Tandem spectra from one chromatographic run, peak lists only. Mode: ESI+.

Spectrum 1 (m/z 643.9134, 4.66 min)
m/z,Relative
89.061,0.131
126.099,0.085
132.979,0.089
140.983,0.092
147.103,0.164
222.156,0.096
238.015,0.092
465.235,0.096
533.787,0.139
643.909,1.000

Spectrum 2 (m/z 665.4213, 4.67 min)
m/z,Relative
116.083,0.090
133.089,0.154
145.087,0.085
264.173,0.094
526.275,0.092
650.408,0.083
661.743,0.085
662.973,0.088
663.527,0.085
665.422,1.000

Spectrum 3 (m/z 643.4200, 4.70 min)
m/z,Relative
103.077,0.635
147.106,0.486
153.010,0.689
322.246,0.446
485.262,0.446
610.404,0.459
610.802,0.554
617.709,0.635
641.393,0.662
641.742,1.000

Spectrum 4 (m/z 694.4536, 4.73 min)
m/z,Relative
87.045,0.075
133.084,0.071
159.140,0.080
204.172,0.071
399.314,0.087
502.388,0.070
554.011,0.087
646.160,0.075
692.474,0.093
694.449,1.000

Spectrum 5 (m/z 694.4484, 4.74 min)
m/z,Relative
103.078,0.137
215.148,0.130
231.162,0.126
514.283,0.179
568.756,0.211
640.887,0.140
661.725,0.144
676.089,0.151
691.970,0.172
694.440,1.000

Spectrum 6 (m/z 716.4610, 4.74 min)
m/z,Relative
186.128,0.073
189.147,0.067
273.029,0.075
355.251,0.067
412.258,0.067
658.170,0.077
679.947,0.087
713.984,0.085
714.480,0.101
716.455,1.000

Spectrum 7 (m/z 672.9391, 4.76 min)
m/z,Relative
89.062,0.173
101.096,0.098
105.081,0.112
147.109,0.131
161.112,0.098
219.124,0.119
280.989,0.098
366.177,0.108
671.408,0.143
672.938,1.000

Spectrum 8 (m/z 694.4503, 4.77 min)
m/z,Relative
140.097,0.078
159.137,0.154
208.140,0.097
265.890,0.076
279.170,0.080
511.297,0.083
571.191,0.080
637.258,0.087
692.459,0.083
694.443,1.000

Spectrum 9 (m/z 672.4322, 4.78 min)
m/z,Relative
89.058,0.077
133.085,0.088
169.119,0.071
244.173,0.082
343.040,0.070
361.720,0.081
402.065,0.068
520.316,0.070
670.100,0.099
672.434,1.000

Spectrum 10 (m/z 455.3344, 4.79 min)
m/z,Relative
81.068,0.126
103.074,0.093
147.107,0.090
222.143,0.107
299.273,0.101
309.236,0.117
322.279,0.107
341.233,0.096
417.162,0.109
455.334,1.000

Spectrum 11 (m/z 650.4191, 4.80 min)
m/z,Relative
141.099,0.115
177.119,0.155
215.145,0.111
257.820,0.201
322.204,0.124
397.126,0.121
417.254,0.111
471.313,0.127
633.404,0.118
650.426,1.000

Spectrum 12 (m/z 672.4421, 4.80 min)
m/z,Relative
87.044,0.120
101.097,0.149
124.997,0.095
147.098,0.103
312.203,0.095
431.261,0.095
516.282,0.103
668.420,0.110
670.434,0.188
672.435,1.000

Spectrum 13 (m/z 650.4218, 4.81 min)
m/z,Relative
145.120,0.085
173.157,0.094
198.820,0.109
242.157,0.085
343.230,0.085
359.243,0.087
576.332,0.099
647.088,0.087
648.428,0.160
650.426,1.000

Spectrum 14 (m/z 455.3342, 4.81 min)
m/z,Relative
87.040,0.099
261.193,0.090
280.093,0.106
353.936,0.073
399.323,0.092
413.273,0.090
437.219,0.106
453.242,0.076
453.288,0.106
455.333,1.000

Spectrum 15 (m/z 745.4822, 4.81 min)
m/z,Relative
87.044,0.095
131.086,0.098
156.984,0.125
207.122,0.107
301.678,0.120
559.364,0.091
603.535,0.086
607.387,0.084
743.010,0.125
745.483,1.000

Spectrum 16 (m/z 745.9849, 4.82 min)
m/z,Relative
155.013,0.138
159.142,0.191
175.130,0.184
193.999,0.208
352.247,0.177
450.323,0.134
541.090,0.141
595.366,0.155
665.783,0.170
745.978,1.000

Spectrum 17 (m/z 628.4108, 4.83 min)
m/z,Relative
191.125,0.160
219.034,0.125
369.182,0.119
426.059,0.119
448.767,0.142
476.723,0.122
533.294,0.233
624.595,0.110
626.426,0.174
628.410,1.000

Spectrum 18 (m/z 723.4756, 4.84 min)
m/z,Relative
133.088,0.095
147.101,0.146
231.158,0.118
268.174,0.095
307.184,0.116
394.127,0.109
474.653,0.095
708.500,0.123
721.472,0.109
723.467,1.000

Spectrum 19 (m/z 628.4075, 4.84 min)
m/z,Relative
158.096,0.145
173.163,0.139
201.111,0.127
208.137,0.159
589.388,0.124
602.382,0.133
625.640,0.133
625.952,0.145
626.381,0.124
628.405,1.000

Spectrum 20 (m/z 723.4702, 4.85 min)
m/z,Relative
146.126,0.053
159.134,0.055
173.140,0.053
177.114,0.100
205.131,0.069
249.166,0.089
322.186,0.057
391.142,0.066
695.434,0.062
723.471,1.000

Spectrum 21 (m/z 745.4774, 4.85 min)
m/z,Relative
101.100,0.125
213.141,0.115
301.160,0.118
303.180,0.118
304.309,0.115
405.997,0.122
520.152,0.129
699.435,0.150
742.996,0.129
745.484,1.000

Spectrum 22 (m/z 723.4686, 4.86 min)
m/z,Relative
85.062,0.079
206.146,0.096
219.159,0.075
222.149,0.090
259.175,0.125
263.165,0.111
614.939,0.086
700.453,0.100
720.996,0.088
723.465,1.000

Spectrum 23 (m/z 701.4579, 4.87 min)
m/z,Relative
128.956,0.122
162.121,0.126
173.142,0.141
175.097,0.137
630.829,0.160
644.014,0.473
699.381,0.141
699.779,0.218
699.867,0.126
701.453,1.000

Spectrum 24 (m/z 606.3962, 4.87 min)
m/z,Relative
239.174,0.217
310.203,0.317
377.276,0.189
433.245,0.206
494.283,0.283
504.316,0.228
504.980,0.217
591.452,0.250
603.357,0.222
606.400,1.000

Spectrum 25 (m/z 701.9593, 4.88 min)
m/z,Relative
115.076,0.092
198.134,0.092
219.161,0.107
241.170,0.090
302.956,0.088
549.331,0.088
643.992,0.139
699.775,0.094
700.448,0.143
701.955,1.000

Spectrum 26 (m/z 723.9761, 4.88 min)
m/z,Relative
133.088,0.133
216.130,0.195
243.155,0.130
368.290,0.123
488.323,0.136
495.140,0.120
559.338,0.140
568.014,0.123
722.457,0.402
723.972,1.000

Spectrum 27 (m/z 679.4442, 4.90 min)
m/z,Relative
85.061,0.118
103.075,0.148
230.150,0.125
239.074,0.135
365.920,0.155
395.257,0.121
431.263,0.168
644.182,0.118
677.175,0.145
679.450,1.000

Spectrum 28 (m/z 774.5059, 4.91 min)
m/z,Relative
103.077,0.164
173.151,0.167
205.047,0.123
475.317,0.123
496.877,0.123
577.312,0.181
621.383,0.130
627.007,0.130
631.192,0.150
774.509,1.000

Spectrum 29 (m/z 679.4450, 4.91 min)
m/z,Relative
103.079,0.093
133.088,0.091
159.140,0.182
165.096,0.079
184.077,0.103
187.112,0.081
259.149,0.075
274.158,0.097
353.283,0.125
679.442,1.000

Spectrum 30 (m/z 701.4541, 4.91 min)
m/z,Relative
133.089,0.097
143.085,0.105
159.138,0.133
249.125,0.133
265.198,0.113
303.197,0.097
623.684,0.097
644.017,0.287
680.784,0.095
701.452,1.000

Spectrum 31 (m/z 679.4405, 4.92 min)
m/z,Relative
87.080,0.103
145.123,0.076
147.110,0.105
353.281,0.140
533.310,0.149
550.884,0.087
676.398,0.094
677.424,0.169
677.470,0.160
679.440,1.000

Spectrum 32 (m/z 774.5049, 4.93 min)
m/z,Relative
101.098,0.091
277.221,0.086
485.265,0.099
514.358,0.089
516.277,0.094
621.090,0.091
626.366,0.094
772.021,0.089
772.857,0.116
774.500,1.000

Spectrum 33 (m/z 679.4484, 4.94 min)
m/z,Relative
184.070,0.102
205.143,0.116
216.142,0.078
353.286,0.088
655.750,0.079
676.972,0.086
677.446,0.108
677.495,0.079
677.930,0.092
679.440,1.000

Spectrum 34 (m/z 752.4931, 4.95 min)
m/z,Relative
143.103,0.129
159.147,0.113
340.160,0.100
343.213,0.097
345.251,0.140
455.246,0.105
544.844,0.121
587.373,0.100
680.460,0.102
752.486,1.000

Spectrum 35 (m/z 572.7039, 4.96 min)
m/z,Relative
89.060,0.205
147.100,0.108
161.109,0.149
172.107,0.111
453.136,0.158
457.333,0.108
459.241,0.155
517.746,0.108
567.054,0.152
572.696,1.000

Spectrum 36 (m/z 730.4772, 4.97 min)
m/z,Relative
133.082,0.213
200.138,0.104
237.156,0.119
266.181,0.104
447.929,0.116
514.373,0.097
728.454,0.111
728.512,0.116
728.794,0.116
730.471,1.000

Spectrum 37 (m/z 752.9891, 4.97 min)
m/z,Relative
91.069,0.222
186.124,0.156
187.132,0.140
231.135,0.202
412.113,0.165
429.370,0.152
750.494,0.156
750.534,0.181
751.484,0.267
752.995,1.000

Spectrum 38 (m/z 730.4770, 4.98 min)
m/z,Relative
133.087,0.071
179.178,0.063
203.168,0.057
205.111,0.062
332.876,0.063
336.241,0.060
602.042,0.063
727.448,0.100
728.786,0.094
730.475,1.000

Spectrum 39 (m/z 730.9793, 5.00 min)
m/z,Relative
159.138,0.285
189.148,0.144
248.096,0.167
314.728,0.129
363.147,0.186
523.333,0.133
556.327,0.141
693.944,0.171
729.462,0.167
730.979,1.000

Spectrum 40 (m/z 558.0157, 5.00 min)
m/z,Relative
89.060,0.191
167.143,0.201
185.996,0.191
237.161,0.260
244.807,0.181
307.851,0.206
337.269,0.181
378.297,0.270
556.374,0.314
558.022,1.000

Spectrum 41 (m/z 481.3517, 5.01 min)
m/z,Relative
305.207,0.085
308.265,0.098
339.251,0.142
340.255,0.110
423.337,0.129
447.349,0.124
467.388,0.083
479.333,0.111
479.393,0.090
481.348,1.000

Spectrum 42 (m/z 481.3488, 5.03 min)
m/z,Relative
193.122,0.078
201.152,0.068
223.185,0.066
339.251,0.074
405.332,0.103
424.349,0.066
447.352,0.073
479.351,0.139
479.376,0.149
481.350,1.000

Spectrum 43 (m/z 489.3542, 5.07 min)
m/z,Relative
167.103,0.148
171.138,0.239
179.187,0.148
281.246,0.214
282.248,0.182
299.250,0.268
473.363,0.177
487.261,0.179
487.335,0.461
489.350,1.000

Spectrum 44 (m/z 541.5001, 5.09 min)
m/z,Relative
117.034,0.145
139.111,0.148
335.193,0.190
350.123,0.155
500.382,0.145
520.415,0.169
521.415,0.162
524.490,0.159
539.367,0.217
541.506,1.000

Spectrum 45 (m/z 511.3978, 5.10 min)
m/z,Relative
97.066,0.060
137.096,0.077
207.174,0.075
227.125,0.074
339.250,0.164
345.273,0.101
346.279,0.066
475.385,0.086
493.380,0.132
509.381,1.000

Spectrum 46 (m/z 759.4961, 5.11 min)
m/z,Relative
138.097,0.056
310.878,0.064
326.200,0.065
391.208,0.062
453.293,0.079
509.356,0.056
584.349,0.053
743.781,0.059
756.485,0.051
759.499,1.000

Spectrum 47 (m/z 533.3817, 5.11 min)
m/z,Relative
123.080,0.094
155.141,0.130
159.139,0.096
207.090,0.096
229.161,0.094
278.210,0.091
319.224,0.104
530.333,0.178
531.369,0.498
533.382,1.000

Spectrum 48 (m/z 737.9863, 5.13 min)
m/z,Relative
103.077,0.090
147.100,0.150
198.143,0.120
203.167,0.176
423.186,0.093
671.708,0.097
695.229,0.102
719.796,0.123
735.495,0.125
737.985,1.000

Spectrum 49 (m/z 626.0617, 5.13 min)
m/z,Relative
133.087,0.114
135.121,0.081
164.112,0.080
220.130,0.102
301.215,0.103
548.861,0.075
622.015,0.161
623.031,1.000
624.033,0.483
626.059,0.247

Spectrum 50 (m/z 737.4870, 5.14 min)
m/z,Relative
193.134,0.067
227.107,0.061
327.236,0.110
338.194,0.062
365.265,0.062
707.736,0.109
733.792,0.084
734.132,0.067
734.995,0.084
737.482,1.000

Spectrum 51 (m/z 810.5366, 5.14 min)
m/z,Relative
130.964,0.109
147.110,0.093
184.074,0.111
187.131,0.111
203.172,0.104
430.943,0.111
451.280,0.102
596.713,0.107
773.483,0.097
810.536,1.000

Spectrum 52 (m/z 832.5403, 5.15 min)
m/z,Relative
89.061,0.146
184.071,0.136
273.189,0.111
483.334,0.118
503.321,0.115
543.324,0.118
550.981,0.121
569.398,0.115
830.081,0.142
832.553,1.000

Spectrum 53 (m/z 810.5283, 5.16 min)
m/z,Relative
132.109,0.065
184.069,0.104
191.137,0.063
225.189,0.063
602.056,0.077
638.906,0.061
652.367,0.065
737.548,0.090
791.572,0.065
810.526,1.000

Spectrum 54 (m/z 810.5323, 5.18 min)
m/z,Relative
184.072,0.121
237.162,0.085
287.807,0.104
408.845,0.090
409.285,0.095
601.252,0.097
635.378,0.099
807.446,0.194
808.571,0.182
810.534,1.000

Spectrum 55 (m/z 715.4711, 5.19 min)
m/z,Relative
184.882,0.108
186.127,0.098
209.136,0.100
237.146,0.108
251.185,0.117
257.071,0.117
381.268,0.161
458.950,0.098
674.760,0.100
715.466,1.000

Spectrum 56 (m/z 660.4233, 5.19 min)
m/z,Relative
131.111,0.174
183.101,0.283
195.110,0.317
222.151,0.187
281.177,0.283
384.144,0.187
513.421,0.165
609.466,0.248
656.552,0.261
660.431,1.000

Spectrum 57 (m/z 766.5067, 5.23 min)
m/z,Relative
151.110,0.088
192.941,0.095
269.181,0.111
437.184,0.091
517.323,0.078
627.320,0.072
713.399,0.082
727.173,0.089
764.524,0.121
766.501,1.000

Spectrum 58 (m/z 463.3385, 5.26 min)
m/z,Relative
181.081,0.046
183.098,1.000
184.105,0.082
239.161,0.209
247.164,0.219
273.180,0.051
303.232,0.205
304.238,0.046
461.339,0.128
463.343,0.914

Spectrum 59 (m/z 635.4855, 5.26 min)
m/z,Relative
339.248,0.107
353.265,0.116
358.248,0.048
632.461,0.111
633.469,1.000
635.484,0.881

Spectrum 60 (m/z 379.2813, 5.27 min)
m/z,Relative
109.101,0.059
120.988,0.083
129.050,0.074
217.124,0.053
261.180,0.050
293.142,0.061
299.276,0.046
363.314,0.053
377.323,0.433
379.284,1.000

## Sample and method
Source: Homo sapiens
MS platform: maXis
Preparation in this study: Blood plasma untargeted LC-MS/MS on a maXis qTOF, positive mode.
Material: blood plasma
Clinical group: before antibiotics
Method: LC-MS/MS positive mode maXis
Treatment: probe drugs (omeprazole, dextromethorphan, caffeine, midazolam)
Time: 000 min after dosing
Dataset: INN - Drug Metabolism Blood
Tags: blood, human, mass spectrometry, metabolomics, untargeted, drug metabolism
MassIVE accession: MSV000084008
